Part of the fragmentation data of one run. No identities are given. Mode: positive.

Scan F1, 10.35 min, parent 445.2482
MAIN PEAKS: 443.3214; 399.2433; 391.7131; 400.2419; 221.0309; 123.1180; 374.2551; 390.7213; 184.8929; 341.1874

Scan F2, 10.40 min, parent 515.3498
MAIN PEAKS: 515.3548
OTHER PEAKS: 151.0970; 447.0172; 287.1601; 182.9218; 189.1300; 376.1870; 412.2823; 101.0929; 480.9724

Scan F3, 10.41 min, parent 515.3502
MAIN PEAKS: 515.3557; 513.3260
OTHER PEAKS: 98.9851; 513.5004; 487.3740; 309.8082; 283.2804; 323.3586; 472.9407; 346.9669

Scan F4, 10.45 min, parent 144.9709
MAIN PEAKS: 121.9661; 131.9628

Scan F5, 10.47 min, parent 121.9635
MAIN PEAKS: 121.9669; 122.0961
OTHER PEAKS: 122.0630

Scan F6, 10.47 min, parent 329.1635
MAIN PEAKS: 158.9658; 249.1537; 90.9765; 89.0545; 327.3773; 190.9709; 312.3333; 326.3820; 327.0997; 245.8756

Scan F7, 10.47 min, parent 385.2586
MAIN PEAKS: 385.2562; 383.2758; 341.1978; 338.3461; 217.0490; 283.1624; 216.9254
OTHER PEAKS: 90.9754; 383.2029; 251.1649

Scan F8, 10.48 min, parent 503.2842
MAIN PEAKS: 503.2813; 501.3300; 457.2728
OTHER PEAKS: 501.3911; 500.2722; 500.3768; 296.8675; 491.3451; 212.8895; 318.9952

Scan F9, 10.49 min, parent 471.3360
MAIN PEAKS: 469.4518; 301.1838; 468.5352; 304.9868; 469.3497; 469.0854; 289.1426; 87.0461; 427.1471; 147.1189

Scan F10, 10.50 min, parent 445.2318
MAIN PEAKS: 443.3235; 399.2359; 286.7440; 397.9750; 330.8482; 400.2544; 443.3818; 226.9575; 391.7369; 176.9862

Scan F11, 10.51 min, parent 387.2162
MAIN PEAKS: 385.2605; 341.1947; 385.2251; 342.1976; 321.1398; 210.0171; 219.0628; 384.2115; 171.1752; 243.0411

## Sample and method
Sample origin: Homo sapiens
Instrument: maXis
Study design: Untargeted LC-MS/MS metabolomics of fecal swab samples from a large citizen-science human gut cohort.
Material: feces
Clinical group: unhealthy (not otherwise specified)
Extract: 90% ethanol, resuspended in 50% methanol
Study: AmericanGut3K dataset
